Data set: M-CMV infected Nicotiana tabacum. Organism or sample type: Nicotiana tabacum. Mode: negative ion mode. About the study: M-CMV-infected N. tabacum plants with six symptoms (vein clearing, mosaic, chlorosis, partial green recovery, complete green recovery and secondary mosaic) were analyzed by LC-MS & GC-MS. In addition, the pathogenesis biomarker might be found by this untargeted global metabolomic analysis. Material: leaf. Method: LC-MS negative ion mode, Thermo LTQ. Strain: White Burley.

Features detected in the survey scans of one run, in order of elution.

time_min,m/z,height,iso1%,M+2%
1.89,311.2,3.0e3,17,-
1.89,393.0,1.3e3,-,-
1.89,405.2,9.8e2,-,-
1.89,433.1,9.6e2,-,-
1.89,509.1,9.4e2,-,-
1.89,336.1,8.3e2,-,-
1.89,505.2,7.0e2,-,-
1.89,361.3,7.0e2,-,-
1.90,345.1,5.3e3,-,-
1.90,238.0,7.3e2,-,-
1.90,501.8,7.0e2,42,-
1.90,346.1,3.2e3,31,-
1.90,206.3,1.2e3,-,-
1.90,386.2,8.3e2,-,-
1.91,279.0,4.0e3,-,-
1.91,315.1,3.5e3,26,-
1.91,342.1,3.4e3,37,-
1.91,230.0,2.5e3,-,-
1.91,142.1,1.8e3,-,-
1.91,244.1,1.8e3,-,-
1.91,385.2,1.7e3,-,-
1.91,218.0,1.6e3,-,-
1.91,452.2,1.6e3,-,-
1.91,231.1,1.4e3,-,-
1.91,289.9,1.2e3,-,-
1.91,384.2,1.2e3,-,-
1.91,233.9,1.1e3,-,-
1.91,383.2,1.1e3,-,-
1.91,160.2,1.0e3,-,-
1.91,304.0,9.6e2,-,-
1.91,555.5,8.7e2,-,-
1.91,409.2,8.6e2,-,-
1.91,539.5,8.5e2,-,-
1.91,246.1,8.4e2,-,-
1.91,556.5,7.3e2,-,-
1.92,240.1,1.9e3,-,-
1.92,229.0,1.9e3,-,-
1.92,242.1,1.6e3,-,-
1.92,228.1,1.5e3,-,-
1.92,382.2,1.1e3,-,-
